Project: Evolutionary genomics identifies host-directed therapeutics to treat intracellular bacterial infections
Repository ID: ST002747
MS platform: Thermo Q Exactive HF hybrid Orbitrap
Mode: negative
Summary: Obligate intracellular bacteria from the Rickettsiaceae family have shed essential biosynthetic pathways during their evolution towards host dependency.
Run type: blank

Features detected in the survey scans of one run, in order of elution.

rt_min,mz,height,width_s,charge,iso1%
8.89,215.8767,5.2e4,29,-,-
8.90,132.8678,2.0e5,40,-,-
8.90,242.8998,7.0e4,13,-,-
8.90,96.9713,5.4e4,1,-,-
8.90,186.8654,5.3e4,13,-,-
8.90,177.9030,4.6e4,32,-,-
8.90,194.9057,1.5e5,33,-,-
8.90,154.9282,1.5e5,14,-,-
8.90,336.8875,1.4e5,14,-,-
8.90,434.8643,7.0e4,15,-,-
8.90,118.9268,5.0e4,32,-,-
8.91,134.8650,1.4e5,40,-,-
8.92,96.9513,5.5e4,4,-,-
8.92,180.8996,4.7e4,13,-,-
8.93,96.9716,6.6e4,4,-,-
8.93,156.9252,5.2e4,14,-,-
8.95,78.9590,3.4e5,5,-,-
8.95,146.9659,1.7e5,12,-,-
8.95,284.8424,5.9e4,13,-,-
8.96,115.9206,4.7e5,67,-,-
8.96,181.9471,1.7e5,15,-,-
8.96,264.8818,1.1e5,13,-,-
8.96,284.9165,1.0e5,12,-,-
8.96,228.9966,8.4e4,5,-,-
8.97,167.9971,3.2e5,3,-,-
9.00,444.0328,2.2e5,8,1,15
9.01,414.0432,5.4e4,7,-,-
9.02,346.0558,6.6e5,8,1,11
9.02,237.0188,5.5e4,3,-,-
9.02,466.0149,5.2e4,8,-,-
9.03,78.9590,3.2e5,4,-,-
9.04,153.0004,6.0e5,3,1,5
9.05,328.0585,5.0e5,3,1,15
9.05,406.0017,1.7e5,3,1,24
9.05,613.1609,1.4e5,2,1,23
9.05,359.9959,1.4e5,3,1,19
9.05,502.0306,1.3e5,3,-,-
9.05,448.0183,8.1e4,4,-,-
9.05,492.0696,5.9e4,3,-,-
9.05,76.5196,5.9e4,3,-,-
9.05,621.9897,5.8e4,3,-,-
9.05,653.1402,5.2e4,3,-,-
9.05,635.1426,5.1e4,2,-,-
9.05,396.0460,4.8e4,3,-,-
9.05,272.0888,5.3e4,3,-,-
9.05,111.0087,4.8e4,6,-,-
9.06,426.0358,3.2e5,3,-,-
9.06,524.0141,1.1e5,4,-,-
9.06,555.9499,5.2e4,4,-,-
9.06,457.9732,7.8e4,3,-,-
9.06,231.8681,6.5e4,4,-,-
9.06,96.9522,6.3e4,4,-,-
9.06,545.9956,5.0e4,4,-,-
9.08,231.9965,5.4e4,2,-,-
9.09,179.8920,5.6e4,38,-,-
9.11,400.1556,5.9e4,4,-,-
9.12,78.9590,3.2e5,4,-,-
9.12,421.0057,6.1e4,7,-,-
9.13,323.0285,1.6e5,7,-,-
9.15,102.9568,5.0e4,18,-,-
9.15,225.0187,1.4e5,2,-,-
9.19,78.9590,3.3e5,3,-,-
9.20,91.0004,8.9e4,7,-,-
9.21,164.9569,5.9e5,39,-,-
9.21,96.9513,6.4e4,4,-,-
9.21,132.0301,5.2e5,5,-,-
9.21,130.0508,6.1e4,6,-,-
9.22,88.0404,6.0e4,5,-,-
9.23,166.9750,8.7e4,5,-,-
9.24,152.0021,1.2e5,3,-,-
9.24,209.0237,1.2e5,2,-,-
9.27,96.9711,6.0e4,4,-,-
9.28,260.9162,5.7e4,14,-,-
9.29,78.9590,3.2e5,3,-,-
9.32,78.9590,3.5e5,2,-,-
9.32,114.9340,7.5e4,45,-,-
9.35,229.0118,1.9e5,6,-,-
9.35,326.9887,1.0e5,6,-,-
9.35,78.9590,3.8e5,2,-,-
9.35,266.8822,6.7e4,12,-,-
9.37,148.9187,4.7e4,20,-,-
9.39,90.9883,1.8e5,4,-,-
9.39,194.9242,8.9e4,17,-,-
9.41,318.8535,5.9e4,10,-,-
9.41,198.8947,1.7e5,14,-,-
9.41,154.9049,9.7e4,14,-,-
9.41,446.8202,7.3e4,6,-,-
9.42,444.8198,6.7e4,8,-,-
9.42,466.8016,4.7e4,5,-,-
9.43,98.9738,4.8e4,7,-,-
9.43,196.8946,6.4e5,41,-,-
9.43,176.9358,5.8e5,10,-,-
9.43,216.9284,5.5e5,40,-,-
9.43,292.9235,4.6e5,6,-,-
9.43,314.9054,3.9e5,23,-,-
9.43,412.8824,2.0e5,9,-,-
9.43,294.8712,1.3e5,24,-,-
9.43,296.8716,1.2e5,8,-,-
9.43,282.9625,1.0e5,7,-,-
9.43,348.8431,8.2e4,8,-,-
9.43,346.8427,8.2e4,12,-,-
9.43,210.9624,7.1e4,13,-,-
9.43,434.8643,6.7e4,22,-,-
9.43,510.8591,5.7e4,7,-,-
9.43,197.8947,5.1e4,23,-,-
9.43,468.8023,5.1e4,6,-,-
9.43,390.9006,4.9e4,4,-,-
9.44,78.9590,4.7e5,7,-,-
9.44,200.8901,6.5e4,11,-,-
9.44,178.8841,5.0e4,8,-,-
9.45,159.9652,2.5e5,10,-,-
9.45,132.9462,1.4e5,8,-,-
9.45,111.0086,4.9e4,3,-,-
9.46,91.0192,2.4e5,4,-,-
9.46,328.0790,7.9e4,4,-,-
9.47,133.0141,2.3e5,10,-,-
9.47,154.0621,1.1e5,7,-,-
9.47,96.9713,7.8e4,3,-,-
9.47,216.1249,7.8e4,4,-,-
9.47,383.2860,7.8e4,3,-,-
9.47,306.0765,7.7e4,5,-,-
9.47,655.2353,6.1e4,4,-,-
9.47,738.4137,6.1e4,2,-,-
9.48,459.2810,4.2e5,3,1,13
9.48,248.1357,3.4e5,4,1,10
9.48,361.3040,3.1e5,2,1,14
9.48,407.3095,2.7e5,2,1,12
9.48,195.0509,2.2e5,4,-,-
9.48,557.2579,2.2e5,3,1,18
9.48,640.4368,1.9e5,2,1,25
9.48,226.1538,1.8e5,2,-,-
9.48,588.4653,1.6e5,2,1,16
9.48,277.1189,1.3e5,4,-,-
9.48,181.1454,1.2e5,3,-,-
9.48,326.0786,1.1e5,3,-,-
9.48,458.2748,1.1e5,2,-,-
9.48,137.1201,9.4e4,3,-,-
9.48,360.2977,8.9e4,2,-,-
9.48,579.2399,8.6e4,3,-,-
9.48,243.1439,8.3e4,3,-,-
9.48,163.1217,7.3e4,3,-,-
9.48,178.1357,7.0e4,3,-,-
9.48,406.3033,6.9e4,2,-,-
9.48,639.4307,6.9e4,2,-,-
9.48,556.2516,5.8e4,2,-,-
9.48,397.2805,5.5e4,2,-,-
9.48,247.1294,5.0e4,4,-,-
9.48,587.4594,4.8e4,2,-,-
9.48,282.0734,4.7e4,3,-,-
9.48,542.4595,4.6e4,2,-,-
9.48,126.9049,4.9e5,20,-,-
9.48,376.1021,3.3e5,4,-,-
9.48,300.1071,2.5e5,4,1,9
9.48,173.1043,1.0e5,3,-,-
9.48,96.9515,9.0e4,6,-,-
9.48,378.0501,8.4e4,3,-,-
9.48,130.0508,6.6e4,24,-,-
9.48,481.2629,5.2e4,3,-,-
9.49,177.0339,2.0e5,4,-,-
9.49,398.0840,1.6e5,5,-,-
9.49,334.0451,5.4e4,4,-,-
9.49,341.1210,5.0e4,4,-,-
9.49,375.0960,4.7e4,4,-,-
9.49,474.0790,1.5e5,5,-,-
9.50,496.0613,7.6e4,5,-,-
9.51,96.9878,9.8e4,2,-,-
9.51,362.8755,8.3e4,43,-,-
9.51,111.0087,5.3e4,3,-,-
9.51,572.0567,4.7e4,3,-,-
9.51,154.9750,7.6e4,12,-,-
9.52,96.9710,8.5e4,5,-,-
9.52,210.9625,7.2e4,6,-,-
9.52,90.9882,2.2e5,3,-,-
9.52,96.9525,9.8e4,8,-,-
9.52,282.9625,7.9e4,14,-,-
9.53,91.0187,1.2e5,2,-,-
9.53,196.8946,4.9e5,28,-,-
9.53,78.9590,4.7e5,3,-,-
9.53,292.9234,3.2e5,11,-,-
9.53,138.9847,1.0e5,14,-,-
9.53,237.8975,9.2e4,16,-,-
9.55,142.9750,9.9e4,55,-,-
9.55,405.0216,4.8e4,3,-,-
9.56,351.0502,8.9e4,3,-,-
9.56,111.0087,4.8e4,3,-,-
9.56,216.9284,5.4e5,15,-,-
9.56,78.9590,4.4e5,3,-,-
9.56,314.9054,3.1e5,13,-,-
9.56,299.0787,1.0e5,3,-,-
9.56,346.8427,7.8e4,13,-,-
9.56,301.0790,7.1e4,3,-,-
9.56,434.8644,6.6e4,12,-,-
9.56,403.0215,5.4e4,4,-,-
9.57,284.1673,1.8e5,2,1,7
9.57,336.8876,1.2e5,12,-,-
9.57,198.9177,7.6e4,13,-,-
9.57,322.0445,6.3e4,6,-,-
9.57,444.8198,6.0e4,11,-,-
9.57,382.1441,4.8e4,2,-,-
9.57,412.8824,1.6e5,12,-,-
9.58,120.9941,4.8e4,13,-,-
9.59,362.0509,1.7e5,6,1,11
9.60,460.0278,4.8e4,5,-,-
9.60,248.9219,1.2e5,29,-,-
9.61,284.9165,8.8e4,16,-,-
9.62,232.9441,8.5e4,27,-,-
9.62,254.9909,5.7e4,3,-,-
9.64,87.0087,3.3e5,15,-,-
9.64,294.8713,1.1e5,28,-,-
9.64,179.8921,5.0e4,12,-,-
9.64,78.9590,3.6e5,4,-,-
9.64,259.0225,1.0e5,5,-,-
9.64,505.9886,5.2e4,17,-,-
9.65,213.8797,5.9e4,28,-,-
9.67,316.8533,8.0e4,27,-,-
9.67,356.9993,4.8e4,6,-,-
9.68,154.9282,1.0e5,27,-,-
9.69,181.9471,1.3e5,27,-,-
9.70,91.0198,2.0e5,1,-,-
9.70,140.9860,5.4e4,25,-,-
9.70,221.9028,5.3e4,27,-,-
9.71,78.9590,2.9e5,4,-,-
9.73,266.8822,6.7e4,10,-,-
9.73,200.8902,5.2e4,11,-,-
9.74,87.0088,3.0e5,9,-,-
9.74,192.9287,2.4e5,11,-,-
9.74,194.9242,9.7e4,10,-,-
9.74,260.9162,5.4e4,12,-,-
9.75,146.9234,1.4e5,10,-,-
9.77,78.9590,2.5e5,3,-,-
9.80,91.0003,7.0e4,8,-,-
9.82,78.9590,2.6e5,1,-,-
9.82,175.9328,7.2e4,2,-,-
9.83,87.0088,3.3e5,2,-,-
9.83,94.9950,1.1e5,39,-,-
9.84,78.9590,2.5e5,2,-,-
9.85,126.9049,4.9e5,15,-,-
9.85,290.9677,3.3e5,3,1,6
9.85,388.9448,9.1e4,4,-,-
9.85,189.9315,8.8e4,20,-,-
9.86,312.9497,5.1e4,4,-,-
9.86,338.9887,3.6e5,29,-,-
9.86,78.9590,2.5e5,1,-,-
9.88,360.9708,5.6e4,26,-,-
9.89,78.9590,2.5e5,1,-,-
9.89,258.9158,8.0e4,21,-,-
9.89,91.0189,1.6e5,4,-,-
9.90,90.9884,1.8e5,1,-,-
9.90,78.9590,2.3e5,2,-,-
9.90,146.9659,1.5e5,23,-,-
9.91,264.8818,8.3e4,24,-,-
9.91,186.8654,4.7e4,23,-,-
9.91,160.8419,4.7e4,13,-,-
9.96,181.9377,9.6e4,1,-,-
9.96,216.9187,2.2e5,1,-,-
9.96,264.8723,5.2e4,1,-,-
9.97,87.0088,3.5e5,8,-,-
9.97,116.0353,2.6e5,97,-,-
9.97,138.9847,1.1e5,4,-,-
9.97,186.9339,6.9e4,4,-,-
9.97,197.8853,6.1e4,4,-,-
9.97,231.9954,5.2e4,4,-,-
9.97,196.9729,5.0e4,2,-,-
9.98,314.8768,6.6e5,3,-,-
9.98,195.9268,5.4e5,3,-,-
9.98,176.9168,4.9e5,2,-,-
9.98,97.9594,3.7e5,3,-,-
9.98,276.8420,2.6e5,2,-,-
9.98,260.8393,2.3e5,2,-,-
9.98,261.8354,1.3e5,3,-,-
9.98,412.8428,1.3e5,2,-,-
9.98,79.9573,1.1e5,2,-,-
9.98,316.8724,9.3e4,3,-,-
9.98,466.7634,9.1e4,2,-,-
9.98,248.8468,8.7e4,4,-,-
9.98,198.9188,8.5e4,2,-,-
9.98,232.8834,6.8e4,3,-,-
9.98,126.0308,6.0e4,3,-,-
9.98,345.8169,5.7e4,3,-,-
9.99,346.8139,5.2e5,2,-,-
9.99,292.8950,2.9e5,2,-,-
9.99,336.8587,1.7e5,4,-,-
9.99,348.8141,1.5e5,2,-,-
9.99,435.9200,1.5e5,2,-,-
9.99,218.9051,1.5e5,4,-,-
9.99,350.8099,9.1e4,2,-,-
9.99,434.8260,8.2e4,2,-,-
9.99,523.9901,5.0e4,4,-,-
9.99,390.8707,4.6e4,4,-,-
9.99,179.8824,2.3e5,4,-,-
9.99,436.9559,9.4e4,4,-,-
9.99,174.9372,9.0e4,4,-,-
9.99,257.8450,8.8e4,3,-,-
9.99,195.8774,7.2e4,3,-,-
9.99,198.9275,7.2e4,2,-,-
9.99,233.9358,6.7e4,6,-,-
10.00,196.8851,6.1e5,4,-,-
10.00,126.9049,5.7e5,8,-,-
10.00,164.9474,1.6e5,6,-,-
10.00,233.9299,1.3e5,5,-,-
10.00,294.8521,9.3e4,3,-,-
10.00,444.7913,7.6e4,3,-,-
10.00,136.8630,6.8e4,21,-,-
10.00,188.9418,6.0e4,3,-,-
10.00,238.8886,5.9e4,3,-,-
10.00,288.9871,5.4e4,4,-,-
10.00,231.8676,5.3e4,4,-,-
10.01,282.9530,4.3e5,4,-,-
10.01,346.8239,7.1e4,4,-,-
10.01,237.8880,4.0e5,4,1,8
10.01,264.8724,6.2e4,5,-,-
10.02,294.8617,7.1e4,5,-,-
10.02,336.8687,4.9e4,4,-,-
10.02,362.8755,7.5e4,10,-,-
10.02,314.8958,7.3e4,4,-,-
10.03,216.9186,2.3e5,6,-,-
10.03,248.9218,9.4e4,9,-,-
10.04,181.9376,9.4e4,5,-,-
10.07,126.9049,4.7e5,1,-,-
10.07,194.9464,2.3e5,22,-,-
10.08,216.9283,1.2e5,14,-,-
10.09,196.8945,2.9e5,23,-,-
10.09,176.9359,8.6e4,22,-,-
10.10,78.9590,1.7e5,7,-,-
10.11,78.9590,1.6e5,15,-,-
10.12,164.9569,2.6e5,23,-,-
10.12,264.8818,6.9e4,22,-,-
10.12,126.9050,5.2e5,6,-,-
10.12,181.9471,6.0e4,14,-,-
10.12,294.8713,5.7e4,14,-,-
10.12,154.9282,5.2e4,14,-,-
10.13,87.0088,3.3e5,6,-,-
10.14,159.9790,7.7e4,12,-,-
10.16,226.9660,6.6e4,12,-,-
10.17,210.9499,1.1e5,11,1,13
10.17,87.0088,3.2e5,1,-,-
10.17,160.9760,1.1e5,13,-,-
10.21,87.0088,3.1e5,3,-,-
10.22,242.8998,5.3e4,24,-,-
10.22,232.9442,4.7e4,21,-,-
10.26,96.9603,3.8e5,2,-,-
10.28,87.0088,3.2e5,3,-,-
10.28,64.3373,6.6e4,2,-,-
10.28,698.9866,5.6e4,2,-,-
10.28,601.0106,2.1e5,3,1,15
10.28,632.9468,1.0e5,3,1,22
10.28,315.9695,7.7e4,3,2,20
10.28,364.9582,7.5e4,3,-,-
10.28,568.9640,5.1e4,3,-,-
10.29,96.9602,4.1e5,6,-,-
10.29,68.9957,8.3e4,39,-,-
10.30,126.9050,5.0e5,13,-,-
10.40,174.9149,4.8e4,2,-,-
10.43,174.9971,6.6e4,2,-,-
10.43,278.8989,6.2e4,22,-,-
10.44,322.8867,4.7e4,18,-,-
10.44,87.0088,3.5e5,2,-,-
10.44,288.9365,5.7e4,12,-,-
10.44,378.8676,5.6e4,14,-,-
10.45,91.0003,6.9e4,4,-,-
10.45,126.9050,5.2e5,4,-,-
10.45,173.9261,2.2e5,25,-,-
10.45,174.9131,8.3e4,4,-,-
10.45,294.9149,5.6e4,24,-,-
10.46,208.9169,8.7e4,19,-,-
10.46,90.9877,2.0e5,2,-,-
10.46,164.9272,1.3e5,20,-,-
10.47,191.9462,1.2e5,20,-,-
10.47,440.8380,5.7e4,8,-,-
10.47,87.0088,3.3e5,2,-,-
10.47,178.9489,1.3e5,16,-,-
10.47,132.8678,3.9e5,1,-,-
10.47,134.8650,3.2e5,1,-,-
10.47,90.9884,1.8e5,2,-,-
10.47,136.8629,1.2e5,1,-,-
10.47,78.9590,1.0e5,13,-,-
10.47,170.8708,9.1e4,12,-,-
10.47,174.9153,8.0e4,2,-,-
10.47,172.8678,5.8e4,13,-,-
10.48,226.9276,3.5e5,21,1,3
10.48,146.9611,2.1e5,16,-,-
10.48,176.9602,7.5e4,14,-,-
10.48,321.9042,6.3e4,11,-,-
10.48,294.8852,5.4e4,13,-,-
10.48,564.8301,4.7e4,7,-,-
10.49,434.8720,1.9e5,10,-,-
10.49,502.8597,6.1e4,10,-,-
10.49,129.9363,5.4e4,10,-,-
10.50,126.9050,5.1e5,3,-,-
10.51,87.0088,3.5e5,2,-,-
10.51,242.9435,2.5e5,23,-,-
10.51,116.9286,5.1e5,1,-,-
10.51,372.9016,1.6e5,13,-,-
10.51,305.9176,4.9e4,13,-,-
10.52,320.8864,3.1e5,22,-,-
10.52,310.8799,1.6e5,13,-,-
10.52,356.8856,5.9e4,13,-,-
10.53,126.9050,5.4e5,9,-,-
10.53,326.8524,7.4e4,21,-,-
10.53,388.8741,6.1e4,25,-,-
